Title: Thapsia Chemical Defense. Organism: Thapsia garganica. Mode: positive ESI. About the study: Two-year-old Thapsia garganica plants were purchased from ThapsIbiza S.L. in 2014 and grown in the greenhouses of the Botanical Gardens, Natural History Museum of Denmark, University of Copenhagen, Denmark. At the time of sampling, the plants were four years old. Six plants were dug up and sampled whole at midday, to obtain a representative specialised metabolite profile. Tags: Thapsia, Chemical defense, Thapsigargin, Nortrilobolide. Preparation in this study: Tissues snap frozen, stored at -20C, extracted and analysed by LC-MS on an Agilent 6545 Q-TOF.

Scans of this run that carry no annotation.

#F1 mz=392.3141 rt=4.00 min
mass	392.3127	262.1774	374.3020	250.1788	261.1696	81.0188	263.1784	236.1599	252.1651	221.1755	215.0567	208.1655	83.0837	235.1700	251.0970	150.0877	262.2572	121.1002	192.1358	175.1474	305.1268	376.2597	262.1429	209.1715
Height	100	98	13	10	7	4	3	3	3	2	2	2	2	2	2	2	2	2	2	2	1	1	1	1

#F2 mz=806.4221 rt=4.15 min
mass	270.2796	806.4200	88.0753	344.2969	271.2813	71.0850	70.0639	788.4047	57.0694	102.0909	85.1001	281.0510	415.0336	492.3315	156.0427	86.0594
Height	100	60	12	5	5	4	3	3	3	2	2	1	1	1	1	1

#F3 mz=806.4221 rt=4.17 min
mass	270.2791	806.4214	88.0752	788.4114	102.0900	344.2972	271.2830	162.0940	147.0655	418.3152	71.0845	492.3363	43.0529	146.0604	281.0497
Height	100	63	12	5	3	3	2	2	2	1	1	1	1	1	1

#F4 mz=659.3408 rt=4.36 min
mass	157.1006	249.0884	111.0408	83.0098	142.0770	267.1579	179.0808	111.0039	141.0679	158.1055	157.1624	270.2784	129.0706	217.1219	267.0988	355.1490	157.1960	272.2844	111.0950	249.0043	249.1741	181.1021	81.0679	91.0733	162.9735	307.1462	115.0530	71.0841
Height	100	59	51	34	16	12	5	5	4	4	4	4	3	2	2	2	2	2	2	2	2	2	2	2	1	1	1	1

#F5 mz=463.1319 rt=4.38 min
mass	281.0512	223.0632	355.0706	207.0320	73.0464	149.0446	266.9988	341.0175	297.0813	224.0627	281.1323	282.0524	223.1374	265.0189	356.0692	355.1404	248.9879
Height	100	74	33	31	19	16	14	7	5	5	3	3	2	2	1	1	1

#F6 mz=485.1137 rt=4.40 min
mass	285.0472	210.0286	284.0510	148.0623	209.0278	186.2206	73.0464	208.0298	485.1117	286.0488	135.1156	211.0246	67.0522	142.0751	143.0171	146.9700	281.1304	233.1014	295.1927	268.9890	367.2944	286.8968	210.0820	267.0154	208.0610	253.2704	285.1163	209.8516
Height	100	76	66	50	43	38	37	35	34	32	31	23	15	14	14	13	12	10	10	10	9	9	9	8	8	6	6	6

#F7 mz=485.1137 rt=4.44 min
mass	209.0305	73.0472	186.2194	208.0320	100.9915	131.0842	143.0377	397.2843	376.2328	285.0480	266.9968	286.3582	284.0421	187.2240	286.0436	73.0856	284.0649	271.1400	209.0965	420.7077	143.0792	208.1083	188.0939	73.0995	131.1413
Height	100	90	84	76	57	51	50	48	44	42	29	28	20	16	15	9	8	6	6	5	5	4	4	4	4

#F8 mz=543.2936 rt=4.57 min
mass	183.1159	173.1332	201.1255	97.0992	155.0845	168.0924	251.1033	229.1251	269.0829	228.9913	339.0689	173.0904	153.0690	156.0892	202.1293	252.1068	283.2622	169.1030	229.2652	201.8596	254.2523	145.0992	139.9335	339.9023	142.0792	339.2947	195.0888	155.1190
Height	100	30	25	22	22	18	16	16	15	11	10	10	9	8	8	7	7	6	5	5	4	4	3	3	3	3	3	3

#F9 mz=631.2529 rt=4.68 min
mass	537.2256	281.0499	581.2158	555.2344	208.0335	511.2461	587.2619	223.0599	207.0315	266.9968	522.2032	491.2435	265.0197	483.2531	356.0721	538.2239	419.1530	74.0460	282.0514	537.3102	325.9882	73.0449	532.2463	538.5453	536.2089	556.2277	512.2363	537.4767
Height	100	18	14	10	10	9	8	7	6	5	5	5	5	4	4	4	4	4	3	3	3	3	3	3	3	3	2	2

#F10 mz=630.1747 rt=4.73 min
mass	371.1008	355.0701	223.0636	297.0822	281.0511	429.0884	225.0430	447.0989	595.1357	299.0607	373.0809	445.1177	356.0712	372.1052	430.0900	298.0844	371.1701	224.0628	371.1988	223.1176	596.1401	448.0969	223.1392	282.0505	297.1482	630.1735	389.1088	207.0320
Height	100	85	65	53	35	35	23	23	17	16	12	8	5	4	3	3	3	3	2	2	2	2	2	2	2	1	1	1

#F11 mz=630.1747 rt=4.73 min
mass	281.0511	73.0466	266.9992	355.0696	207.0323	223.0641	341.0182	147.0643	282.0496	209.0121	356.0716	429.0866	281.1309	268.0009	265.0202	73.0887	74.0490	208.0320	149.0444	248.9884	45.0152	267.0787	281.1559	73.0998	224.0635	355.1620	86.0528	293.0719
Height	100	59	46	42	33	29	25	6	5	4	3	3	3	2	2	2	2	2	1	1	1	1	1	1	1	1	1	1

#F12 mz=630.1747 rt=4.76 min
mass	371.1004	297.0823	355.0699	281.0516	223.0629	429.0880	447.0995	299.0600	373.0787	225.0424	595.1356	445.1197	298.0789	372.1022	630.1702	297.1477	596.1401	315.0936	613.1517	224.0625	521.1172	371.1953	223.1948	241.0716	356.0683	225.1242	207.0334	446.9552
Height	100	87	84	48	45	37	26	25	23	14	14	8	4	4	3	3	3	3	3	2	2	2	2	2	2	2	2	2

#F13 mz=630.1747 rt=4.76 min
mass	355.0697	281.0513	223.0628	429.0890	371.1016	297.0824	282.0504	341.0181	225.0412	266.9975	355.1615	356.0696	207.0328	224.0707	355.1874	430.0919	209.0134	281.1314	355.0393	278.2184
Height	100	58	46	35	33	14	4	3	3	3	3	2	2	1	1	1	1	1	1	1

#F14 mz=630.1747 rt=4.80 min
mass	355.0690	371.0996	297.0815	223.0629	429.0883	281.0504	595.1340	225.0409	445.1184	447.0970	373.0788	630.1746	299.0594	596.1340	298.0824	372.0979	355.1639	266.9979	341.0115	389.1089	224.0645	207.0282	356.0701	505.0856	371.1936	613.1434	628.6282	391.0917
Height	100	88	46	42	22	21	20	16	14	13	12	8	8	5	4	4	3	3	2	2	2	2	2	2	2	2	2	2

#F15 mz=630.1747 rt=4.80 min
mass	355.0689	429.0874	223.0632	371.1002	281.0503	297.0811	356.0720	225.0433	266.9981	341.0176	445.1190	355.1617	282.0486	73.0462	430.0887	298.0771
Height	100	29	28	19	18	7	7	5	4	4	3	2	2	1	1	1

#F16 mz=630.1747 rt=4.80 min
mass	73.0467	266.9988	355.0687	281.0507	207.0315	341.0174	223.0627	147.0649	209.0116	356.0697	149.0439	324.9843	73.0888	265.0200	429.0865	267.0682	250.9660	282.0498	192.9787	190.9989	73.0998	123.1161	107.0485	342.0129	519.3829	281.1311	133.0843	281.7466
Height	100	81	66	64	41	32	22	10	8	6	4	4	3	3	3	3	3	3	2	2	2	2	2	2	2	1	1	1

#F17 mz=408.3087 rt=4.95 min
mass	81.0185	250.1772	94.0252	266.1721	178.1196	187.2254	186.2210	221.1741	137.0812	136.0728	45.0328	150.0877	206.1498	323.1592	192.1333	124.0691	151.0965	258.8791	95.0326	81.0648	195.1275	251.1822	164.1032	133.0854	63.9700	249.7686	94.0773	250.8686
Height	100	59	37	21	19	16	14	11	10	9	8	8	5	5	5	4	4	4	3	3	3	3	3	2	2	1	1	1

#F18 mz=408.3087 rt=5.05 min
mass	221.1747	250.1772	81.0180	187.2241	362.3025	266.1723	186.2212	206.1511	220.1670	94.0265	195.1219	164.1043	178.1203	150.0887	248.1608	249.1698	334.3059	179.1270	89.0580	151.0971	221.2301	249.2084	122.0564	294.1658	221.9827	248.1993	319.2639	109.0485
Height	100	79	52	25	24	20	19	16	11	10	10	9	8	8	6	6	5	5	4	4	3	3	2	2	2	2	2	2

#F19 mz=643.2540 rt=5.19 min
mass	643.2557	253.1398	551.2663	510.2178	249.1872	508.1521	254.0796	480.2529	457.2563	536.2449	279.1074	541.1796	433.8210	246.0476	413.2024	436.1884	139.1115	463.2094	420.1915	557.2120	537.2406	455.1934	455.2548	407.2157	296.1555	514.2607	219.0517	418.2142
Height	100	31	30	30	29	25	24	20	20	20	19	19	18	17	16	16	14	12	12	12	12	11	11	10	10	8	8	6

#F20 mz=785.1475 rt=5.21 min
mass	785.1452	605.9612	533.3845	88.0752	565.3633	732.1367
Height	100	1	1	1	1	1

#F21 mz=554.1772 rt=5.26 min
mass	355.0698	223.0632	371.1009	281.0509	266.9984	73.0464	356.0709	297.0818	207.0315	341.0177	429.0880	372.1018	224.0632	147.0653
Height	100	45	36	21	12	9	7	6	4	3	2	2	2	1

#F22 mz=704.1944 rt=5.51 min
mass	355.0698	223.0630	371.1008	429.0886	281.0505	341.0170	297.0826	445.1212	356.0704	430.0885	372.1040	207.0322	266.9980	225.0411	575.5026	149.0444	73.0467	616.3893	355.1638	503.1069	299.0600	282.0540	224.0659	371.1741	636.1266	281.1350	223.1382	371.1991
Height	100	69	67	55	47	16	14	12	7	6	5	5	5	4	4	3	3	3	3	2	2	2	2	2	2	2	2	2

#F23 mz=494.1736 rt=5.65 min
mass	341.0182	237.0794	429.0887	73.0470	223.0633	147.0655	355.0685	163.0613	281.0502	430.0877	342.0160	445.1225	297.0832	207.0310	133.0495	311.0969	299.2930	371.0997	342.1093	492.0412	87.0433	73.0886	341.3297
Height	100	82	39	38	25	16	16	14	12	7	5	5	4	3	2	2	2	1	1	1	1	1	1

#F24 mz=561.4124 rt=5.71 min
mass	249.1098	305.1350	281.1667	559.3026	283.1524	558.3378	245.1104	557.9230	558.8619
Height	100	35	15	10	9	8	7	7	7

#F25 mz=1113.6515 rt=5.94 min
mass	629.2748	1113.6500	507.3658	630.2772	629.3955
Height	100	34	15	7	3

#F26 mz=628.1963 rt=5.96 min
mass	355.0708	371.1020	223.0640	429.0896	281.0517	341.0178	297.0827	445.1201	267.0002	356.0702	73.0470	372.1030	371.1956	430.0885	207.0319	149.0456	221.0840	224.0637
Height	100	62	33	23	16	14	12	10	8	6	6	5	2	2	2	2	1	1

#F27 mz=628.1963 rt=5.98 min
mass	73.0466	266.9998	281.0520	207.0326	355.0708	223.0641	341.0189	147.0655	149.0448	265.0202	268.0005	356.0723	324.9874	45.0147	208.0358	342.0187	282.0514	221.0839	268.9797	339.0387	191.0013	74.0491
Height	100	73	48	30	24	21	18	10	4	3	2	2	2	2	2	1	1	1	1	1	1	1

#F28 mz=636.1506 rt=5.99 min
mass	636.1527	87.0442	622.2771	535.2729	632.1857	331.1729	82.9889	595.1653	440.3466	632.8021	632.2275	87.0707	535.3189	87.0939	435.3356
Height	100	11	7	5	2	1	1	1	1	1	1	1	1	1	1

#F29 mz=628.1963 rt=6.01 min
mass	355.0712	371.1021	223.0643	429.0899	281.0520	341.0185	297.0830	445.1212	267.0000	73.0466	356.0713	149.0453	372.1030	207.0330	371.1966	147.0650	224.0650	446.1219
Height	100	72	30	19	15	14	12	10	8	7	6	4	3	3	2	2	1	1

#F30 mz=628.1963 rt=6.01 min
mass	73.0470	267.0000	281.0521	207.0328	355.0708	223.0641	341.0182	147.0664	149.0444	324.9869	282.0521	267.9997	339.0379	342.0197	267.0813	208.0318	265.0208	45.0151	221.0854	250.9677	268.9798	281.1332	74.0496	207.1059
Height	100	62	40	32	26	23	19	6	5	3	3	3	2	2	2	2	2	1	1	1	1	1	1	1
